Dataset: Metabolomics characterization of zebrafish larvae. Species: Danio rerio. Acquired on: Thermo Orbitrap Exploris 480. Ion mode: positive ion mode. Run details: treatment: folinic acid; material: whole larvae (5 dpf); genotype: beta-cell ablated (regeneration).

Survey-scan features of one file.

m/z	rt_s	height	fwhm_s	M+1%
460.151	137	7.1e4	5	-
389.112	137	4.5e5	5	31
294.206	137	4.2e5	6	17
293.175	137	2.8e5	9	-
209.117	137	2.3e5	8	-
311.222	137	2.1e5	15	-
255.196	137	1.7e5	9	-
236.128	137	1.5e5	6	-
232.170	137	1.5e5	6	-
209.154	137	1.4e5	15	-
298.201	137	1.3e5	7	-
314.196	137	1.3e5	13	-
330.228	137	1.3e5	18	-
297.206	137	1.2e5	12	-
223.169	137	1.1e5	14	-
159.117	137	1.1e5	11	-
291.232	137	1.1e5	6	-
309.170	137	1.1e5	18	-
229.079	137	1.0e5	5	-
321.206	137	9.2e4	4	-
406.138	137	9.2e4	5	-
265.216	137	8.8e4	11	-
318.227	137	8.1e4	6	-
275.164	137	7.7e4	5	-
295.190	138	7.2e5	7	17
432.237	138	5.9e5	5	24
269.086	138	3.0e5	7	-
258.170	138	2.4e5	11	-
274.084	138	2.2e5	5	-
257.057	138	2.0e5	5	-
251.201	138	1.8e5	16	-
366.249	138	1.7e5	5	-
323.185	138	1.7e5	9	-
316.248	138	1.5e5	7	-
300.217	138	1.5e5	9	-
256.154	138	1.4e5	7	-
473.266	138	1.3e5	7	-
327.217	138	1.2e5	18	-
239.201	138	1.2e5	11	-
358.259	138	1.1e5	9	-
356.243	138	9.9e4	6	-
340.212	138	9.3e4	5	-
286.238	138	9.0e4	13	-
178.086	138	9.0e4	5	-
376.192	138	8.9e4	5	-
337.237	138	7.7e4	10	-
277.180	139	5.9e5	5	25
250.180	139	4.5e5	5	20
344.243	139	4.3e5	13	23
583.602	139	4.2e5	12	-
267.159	139	3.9e5	11	-
302.150	139	3.7e5	5	-
253.180	139	3.5e5	11	-
239.081	139	3.3e5	5	-
281.175	139	2.9e5	17	-
249.185	139	2.7e5	9	-
288.217	139	2.6e5	10	-
256.227	139	2.6e5	7	-
251.164	139	2.6e5	9	-
187.126	139	2.4e5	9	-
222.103	139	2.4e5	5	-
97.835	139	2.4e5	3	-
165.078	139	2.4e5	5	-
330.181	139	2.4e5	7	-
510.249	139	2.2e5	6	-
299.185	139	2.2e5	7	-
253.144	139	2.2e5	16	-
582.599	139	2.1e5	12	-
235.169	139	2.0e5	12	-
307.190	139	1.9e5	11	-
345.185	139	1.9e5	8	-
317.026	139	1.9e5	5	-
286.201	139	1.6e5	8	-
181.122	139	1.6e5	14	-
277.216	139	1.6e5	17	-
265.143	139	1.5e5	14	-
270.170	139	1.5e5	6	-
232.137	139	1.5e5	8	-
460.270	139	1.4e5	8	-
399.251	139	1.3e5	5	-
445.246	139	1.3e5	5	-
241.180	139	1.2e5	9	-
339.217	139	1.2e5	12	-
321.242	139	1.2e5	10	-
357.049	139	1.1e5	5	-
344.207	139	1.0e5	12	-
228.159	139	1.0e5	16	-
280.235	139	9.9e4	6	-
291.159	139	9.6e4	7	-
182.081	139	9.5e4	10	-
346.259	139	9.1e4	12	-
258.206	139	9.1e4	8	-
301.216	139	8.9e4	9	-
337.200	139	8.7e4	9	-
315.253	139	8.6e4	13	-
221.190	139	8.4e4	9	-
682.540	139	8.1e4	14	-
298.246	139	7.9e4	5	-
233.154	139	7.9e4	16	-
149.023	139	7.8e4	5	-
